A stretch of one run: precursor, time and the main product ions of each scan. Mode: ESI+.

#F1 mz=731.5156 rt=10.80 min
[87.048|12,145.089|9,157.121|22,177.115|10,178.934|9,184.074|100,185.074|10,203.125|11,206.143|12,235.161|9,271.248|9,427.249|11,429.274|9,524.398|9,589.513|13,590.522|13,591.529|23,617.514|20,620.554|12,643.529|12,727.508|14,731.510|11]

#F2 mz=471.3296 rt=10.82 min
[193.087|17,198.133|11,199.155|17,227.164|9,232.862|8,235.173|12,241.739|8,279.266|8,296.112|11,307.121|16,310.211|13,363.798|11,411.201|10,425.279|10,426.378|12,427.268|10,427.323|7,468.473|14,469.295|11,469.374|10,469.485|10,471.325|100]

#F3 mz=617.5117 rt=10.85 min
[87.044|36,104.032|36,143.015|39,177.110|38,191.098|35,264.264|91,285.952|37,308.924|33,332.991|42,353.222|34,354.942|36,373.369|36,393.983|63,413.967|51,443.265|45,477.979|91,496.011|37,517.443|34,540.005|100,559.513|55,615.493|37,617.511|56]

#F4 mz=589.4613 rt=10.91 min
[147.121|12,201.104|11,219.138|12,264.165|11,277.223|11,293.212|17,310.308|23,310.366|12,327.335|11,333.179|13,333.234|13,340.171|11,363.177|10,423.228|13,440.273|14,459.984|12,460.307|12,531.969|12,538.028|11,585.481|11,587.445|11,587.544|100]

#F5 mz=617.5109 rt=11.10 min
[87.044|100,121.097|77,264.273|69,280.276|91,280.313|71,286.931|75,313.209|81,313.272|78,315.274|62,316.949|77,356.964|74,385.355|75,393.961|79,405.970|82,475.995|78,478.052|84,527.458|66,559.485|61,573.378|91,600.569|70,614.587|64,615.567|91]

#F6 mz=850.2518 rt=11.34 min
[87.059|13,206.071|11,223.063|27,224.071|12,225.063|11,260.106|12,285.014|12,292.269|12,297.082|12,297.105|11,299.060|21,355.070|100,356.065|21,357.068|23,359.029|30,371.102|47,372.102|21,429.082|30,430.086|15,446.128|11,581.457|11,808.005|16]

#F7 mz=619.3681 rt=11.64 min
[99.097|21,117.089|21,211.089|22,249.977|18,250.256|20,255.237|18,264.307|23,282.277|28,285.946|19,300.276|21,329.956|20,371.968|18,396.945|22,415.975|43,457.989|19,462.038|22,477.995|23,540.004|88,558.017|36,573.357|34,602.036|20,619.365|100]

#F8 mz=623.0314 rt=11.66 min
[87.016|21,95.087|21,124.120|22,167.102|24,264.271|39,290.920|23,308.935|21,333.949|30,353.285|22,393.974|28,397.123|22,455.984|33,476.001|33,517.466|22,540.002|68,558.014|26,559.007|22,619.357|22,620.367|28,621.369|27,621.429|23,623.032|100]

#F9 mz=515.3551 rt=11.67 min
[162.124|16,164.076|14,181.076|10,253.120|20,259.238|12,283.253|11,283.795|15,289.131|13,318.799|10,336.802|19,381.813|14,404.841|10,409.780|12,411.266|10,411.294|11,413.268|12,426.789|14,469.325|12,470.342|12,496.476|10,513.402|17,515.354|100]

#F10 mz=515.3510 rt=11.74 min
[183.142|13,240.967|11,259.101|10,267.805|10,284.265|13,291.159|16,325.912|11,327.205|9,336.804|13,379.776|11,381.805|10,383.006|9,387.293|10,399.229|14,408.787|15,469.307|11,473.270|13,475.413|9,479.230|12,500.288|17,512.472|11,515.354|100]

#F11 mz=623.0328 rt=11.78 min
[115.069|17,218.985|21,262.249|18,267.945|18,283.253|17,287.951|17,289.996|16,331.958|20,371.976|16,415.974|37,416.962|18,457.986|20,475.996|26,477.011|16,477.985|42,479.000|17,540.005|64,541.004|29,558.030|27,619.364|19,621.419|23,623.032|100]

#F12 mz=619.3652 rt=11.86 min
[97.098|15,112.017|16,223.055|16,263.045|14,291.941|16,309.337|16,311.294|14,331.957|20,351.956|17,354.935|16,395.973|14,411.145|15,413.991|17,415.975|19,448.272|15,473.257|15,488.584|16,520.006|16,540.009|100,573.354|16,617.506|19,619.367|79]

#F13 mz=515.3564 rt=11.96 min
[173.101|11,177.168|14,223.123|13,243.085|11,259.238|11,275.102|13,283.259|10,284.267|12,311.133|11,318.792|12,363.794|10,369.354|11,387.286|11,401.019|11,408.785|13,414.777|12,453.794|12,469.313|12,470.317|12,472.379|13,513.526|14,515.356|100]

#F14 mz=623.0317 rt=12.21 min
[82.096|15,116.065|18,171.051|19,264.262|19,283.276|18,311.288|19,340.360|16,392.022|16,394.036|18,396.983|19,455.990|34,457.009|16,477.990|33,540.006|78,541.012|32,558.025|49,573.373|26,619.362|20,619.530|16,620.373|37,621.379|26,623.031|100]

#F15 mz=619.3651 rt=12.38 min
[203.145|16,248.988|16,291.941|16,301.293|13,355.902|13,393.966|12,413.973|12,437.267|12,456.699|15,476.005|12,477.986|32,518.755|12,540.002|56,541.039|12,558.023|34,569.535|16,573.352|30,574.370|13,580.978|13,581.883|12,601.032|13,619.370|100]

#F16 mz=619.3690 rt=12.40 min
[214.796|16,245.948|21,264.262|31,287.949|18,290.938|18,300.793|19,308.307|21,331.950|17,350.943|18,395.966|16,396.173|16,415.973|36,443.265|19,455.987|19,475.942|18,475.996|27,477.994|62,540.009|50,541.010|18,558.007|38,617.424|16,619.370|100]

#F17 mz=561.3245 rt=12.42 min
[83.082|12,115.071|17,184.120|16,229.110|14,230.988|12,278.837|13,280.293|12,300.279|13,310.316|15,327.335|12,343.137|11,378.402|13,427.944|12,457.303|11,479.357|16,498.768|12,513.400|15,515.310|16,516.336|12,559.380|56,559.521|42,561.326|100]

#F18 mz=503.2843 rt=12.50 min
[156.036|11,183.074|19,193.092|13,195.092|12,296.968|15,307.075|12,325.359|17,335.152|13,342.897|12,357.193|15,399.241|11,411.270|11,415.238|14,443.126|9,457.284|73,457.345|16,458.284|12,500.470|16,501.336|20,501.449|15,501.484|16,503.282|100]

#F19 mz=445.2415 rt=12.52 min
[90.976|15,191.037|17,220.057|11,383.110|8,391.140|18,399.236|24,400.099|7,400.143|10,400.231|14,400.900|5,429.383|17,443.222|12,443.336|11,443.436|9,445.242|100]

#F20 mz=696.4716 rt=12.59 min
[87.055|17,145.086|19,163.006|13,203.130|16,233.169|13,261.175|12,281.076|17,341.184|17,361.047|13,384.380|18,455.298|12,461.260|11,474.334|12,500.403|16,552.504|19,558.287|16,560.498|100,561.179|12,561.506|80,562.496|14,631.511|13,638.986|17]

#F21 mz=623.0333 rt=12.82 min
[126.988|32,224.899|29,252.267|25,264.267|48,283.282|29,312.312|29,322.897|26,331.979|24,393.970|25,415.959|25,455.979|32,477.997|33,496.010|34,537.391|36,540.002|91,542.009|27,558.012|56,574.350|32,617.043|28,619.358|65,620.365|60,623.030|100]

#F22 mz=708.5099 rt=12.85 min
[115.073|12,178.093|11,184.072|10,195.020|16,216.928|12,283.269|10,363.188|11,495.267|34,496.271|41,497.271|21,551.327|47,551.423|11,552.334|27,556.775|13,607.396|100,608.397|55,610.386|13,612.878|11,614.385|11,640.510|12,663.452|72,664.453|55]

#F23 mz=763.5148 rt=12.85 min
[100.134|11,101.069|100,102.073|12,102.128|21,157.086|7,184.074|100,185.097|8,186.075|10,228.136|8,258.161|11,297.077|7,337.237|10,435.303|8,441.237|8,537.395|11,538.388|8,600.135|10,760.321|8,760.488|8,761.132|8,761.582|16,763.504|12]

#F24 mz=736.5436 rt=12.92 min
[71.961|35,117.089|40,133.079|42,164.008|40,175.133|38,184.072|100,185.076|31,203.122|33,273.187|33,489.512|32,502.327|34,521.081|33,551.334|56,575.494|44,577.519|41,591.519|35,607.390|57,671.607|55,689.435|40,691.274|35,697.489|55,734.962|36]

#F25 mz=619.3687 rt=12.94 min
[99.997|13,124.000|13,264.271|12,269.102|13,311.958|14,331.954|17,352.938|22,353.956|11,393.974|11,457.993|18,473.080|12,475.989|15,494.945|11,541.017|13,558.011|23,558.555|19,573.346|13,573.404|16,615.588|12,616.576|13,617.340|12,619.369|100]

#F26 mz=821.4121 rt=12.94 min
[87.044|11,89.062|16,117.091|15,158.109|12,160.085|12,162.078|13,162.103|10,163.097|12,165.114|10,231.158|10,289.205|10,303.997|11,510.854|11,657.617|11,685.432|100,686.439|37,686.602|10,686.663|10,687.449|20,703.461|13,761.456|10,819.574|12]

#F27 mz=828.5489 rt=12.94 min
[123.074|12,124.086|25,148.085|12,163.102|14,164.147|15,165.112|85,166.097|100,167.096|13,168.142|9,171.088|13,264.270|9,387.243|11,482.321|11,551.334|9,552.333|10,607.388|12,650.621|11,664.455|12,685.432|20,686.438|10,701.397|9,758.103|10]

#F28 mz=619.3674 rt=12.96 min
[175.955|30,186.957|27,203.119|34,227.965|38,252.270|35,265.278|32,282.276|36,290.014|50,291.936|35,311.319|29,322.279|44,331.111|30,415.970|28,459.302|37,476.991|37,477.986|69,540.002|48,558.018|47,574.365|48,616.619|30,617.473|29,619.363|100]

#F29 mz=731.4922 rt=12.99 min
[124.998|4,184.073|7,192.132|5,297.111|4,349.265|4,503.663|4,522.533|4,589.513|4,591.358|4,634.356|4,664.484|4,669.568|4,685.433|14,686.437|61,687.442|100,688.438|23,689.042|4,689.452|5,704.465|4,727.460|6,727.574|4,728.459|5]

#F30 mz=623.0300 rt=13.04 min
[115.084|16,148.935|15,228.974|16,248.912|16,252.271|27,264.269|100,265.272|28,331.955|17,343.368|15,347.869|17,357.309|14,393.973|28,455.987|14,477.983|26,515.333|14,540.006|30,558.011|17,619.370|18,620.364|27,620.541|15,621.386|21,623.031|28]

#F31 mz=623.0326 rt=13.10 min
[99.991|14,217.171|17,219.921|15,252.257|17,264.267|100,265.274|25,270.228|15,289.956|22,351.946|26,393.971|22,421.112|14,434.988|14,435.987|16,449.392|17,455.980|16,476.557|19,477.986|22,540.005|23,558.018|31,620.371|15,621.500|14,623.034|47]

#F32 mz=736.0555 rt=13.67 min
[115.034|15,156.054|10,256.875|11,285.176|11,322.958|10,385.394|11,399.420|12,460.385|14,488.012|12,512.094|12,513.197|16,516.367|16,536.940|11,557.005|16,561.866|13,581.547|13,604.765|12,622.019|17,640.852|11,644.008|100,645.014|17,711.737|12]

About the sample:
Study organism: Homo sapiens
MS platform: maXis
Preparation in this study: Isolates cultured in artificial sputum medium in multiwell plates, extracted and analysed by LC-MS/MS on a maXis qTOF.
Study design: Cystic fibrosis bacterial and fungal isolates were grown in artificial sputum medium in plate format and profiled by LC-MS/MS. The design is a collection of isolates with blanks and mixed-culture controls, not a designed comparison.
This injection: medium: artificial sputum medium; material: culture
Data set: CF Strains ASM Media
